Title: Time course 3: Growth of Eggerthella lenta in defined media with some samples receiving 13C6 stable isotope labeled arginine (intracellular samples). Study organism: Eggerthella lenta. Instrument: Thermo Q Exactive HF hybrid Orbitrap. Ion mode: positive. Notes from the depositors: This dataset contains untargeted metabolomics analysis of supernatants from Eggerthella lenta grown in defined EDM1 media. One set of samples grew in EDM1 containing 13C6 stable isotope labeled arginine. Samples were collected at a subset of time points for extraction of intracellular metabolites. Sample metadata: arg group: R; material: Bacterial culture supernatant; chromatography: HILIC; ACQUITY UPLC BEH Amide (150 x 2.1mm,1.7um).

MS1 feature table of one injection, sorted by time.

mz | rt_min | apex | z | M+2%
166.1230 | 1.04 | 4.8e5 | - | -
313.1447 | 1.04 | 3.4e5 | - | -
291.8847 | 1.05 | 7.5e5 | - | -
290.1965 | 1.05 | 7.0e5 | - | -
464.7233 | 1.05 | 6.6e5 | - | -
96.9610 | 1.05 | 4.1e5 | - | -
96.9720 | 1.05 | 4.0e5 | - | -
318.2277 | 1.05 | 3.8e5 | - | -
89.9400 | 1.05 | 2.3e5 | - | -
71.9711 | 1.05 | 2.2e5 | - | -
155.9744 | 1.05 | 1.6e5 | - | -
138.0916 | 1.06 | 6.9e5 | - | -
207.1595 | 1.06 | 6.8e5 | - | -
91.0543 | 1.06 | 6.6e5 | - | -
157.9741 | 1.06 | 6.0e5 | - | -
107.0704 | 1.06 | 5.5e5 | - | -
135.0806 | 1.06 | 5.5e5 | - | -
114.9564 | 1.06 | 4.9e5 | - | -
244.8670 | 1.06 | 4.7e5 | - | -
180.1596 | 1.06 | 4.5e5 | - | -
98.9693 | 1.06 | 4.5e5 | - | -
112.9559 | 1.06 | 4.4e5 | - | -
100.9569 | 1.06 | 3.6e5 | - | -
121.1013 | 1.06 | 3.4e5 | - | -
107.0856 | 1.06 | 3.2e5 | - | -
314.0146 | 1.06 | 2.9e5 | - | -
181.1227 | 1.06 | 2.9e5 | - | -
192.1383 | 1.06 | 2.7e5 | - | -
185.9835 | 1.06 | 2.6e5 | - | -
142.9557 | 1.06 | 2.3e5 | - | -
131.9300 | 1.06 | 2.1e5 | - | -
117.9799 | 1.06 | 2.1e5 | - | -
316.7971 | 1.06 | 2.0e5 | - | -
393.2862 | 1.06 | 2.0e5 | - | -
341.9242 | 1.06 | 1.9e5 | - | -
368.3161 | 1.06 | 1.9e5 | - | -
255.1592 | 1.06 | 1.8e5 | - | -
313.9289 | 1.06 | 1.8e5 | - | -
147.9522 | 1.06 | 1.7e5 | - | -
336.8032 | 1.06 | 1.7e5 | - | -
130.9666 | 1.06 | 1.6e5 | - | -
240.1959 | 1.07 | 6.6e5 | - | -
130.1228 | 1.07 | 5.3e5 | - | -
108.0578 | 1.07 | 4.2e5 | - | -
213.2137 | 1.07 | 3.4e5 | - | -
108.0601 | 1.07 | 2.8e5 | - | -
211.1696 | 1.07 | 2.4e5 | - | -
164.1072 | 1.07 | 2.4e5 | - | -
226.2168 | 1.07 | 2.2e5 | - | -
407.8244 | 1.07 | 2.0e5 | - | -
288.2170 | 1.07 | 1.8e5 | - | -
159.0268 | 1.07 | 1.2e5 | - | -
214.1087 | 1.08 | 6.1e5 | - | -
259.2384 | 1.08 | 5.1e5 | - | -
208.1337 | 1.08 | 4.6e5 | - | -
105.0700 | 1.08 | 2.1e5 | - | -
99.0135 | 1.08 | 1.4e5 | - | -
294.1911 | 1.09 | 4.6e5 | - | -
246.1705 | 1.09 | 4.5e5 | - | -
214.9729 | 1.09 | 3.4e5 | - | -
214.1283 | 1.09 | 1.9e5 | - | -
196.1800 | 1.09 | 1.7e5 | - | -
200.1644 | 1.10 | 7.3e5 | - | -
746.5628 | 1.10 | 6.5e5 | - | -
274.2015 | 1.10 | 5.9e5 | - | -
214.0671 | 1.10 | 3.7e5 | - | -
211.1332 | 1.10 | 3.4e5 | - | -
226.1442 | 1.10 | 3.0e5 | - | -
215.1040 | 1.10 | 2.4e5 | - | -
183.9846 | 1.10 | 2.2e5 | - | -
141.9686 | 1.10 | 1.5e5 | - | -
97.0649 | 1.11 | 7.4e5 | - | -
227.1642 | 1.11 | 7.0e5 | - | -
441.3303 | 1.11 | 6.9e5 | 2 | -
426.3246 | 1.11 | 5.8e5 | - | -
470.3514 | 1.11 | 5.5e5 | - | -
95.0857 | 1.11 | 5.2e5 | - | -
155.1068 | 1.11 | 4.9e5 | - | -
183.1021 | 1.11 | 4.9e5 | - | -
115.0755 | 1.11 | 4.6e5 | - | -
224.1284 | 1.11 | 4.5e5 | - | -
690.5533 | 1.11 | 4.4e5 | - | -
172.1336 | 1.11 | 4.4e5 | - | -
109.1013 | 1.11 | 4.3e5 | - | -
174.1128 | 1.11 | 4.1e5 | - | -
448.8396 | 1.11 | 3.9e5 | - | -
225.0435 | 1.11 | 3.7e5 | - | -
229.1440 | 1.11 | 3.3e5 | - | -
480.3350 | 1.11 | 3.3e5 | - | -
169.0860 | 1.11 | 3.2e5 | - | -
137.0963 | 1.11 | 3.0e5 | - | -
455.3459 | 1.11 | 2.9e5 | - | -
290.2327 | 1.11 | 2.8e5 | - | -
419.3169 | 1.11 | 2.8e5 | - | -
268.2120 | 1.11 | 2.8e5 | - | -
113.0598 | 1.11 | 2.7e5 | - | -
101.0598 | 1.11 | 2.7e5 | - | -
139.1120 | 1.11 | 2.6e5 | - | -
114.9671 | 1.11 | 1.4e5 | - | -
182.9402 | 1.11 | 1.4e5 | - | -
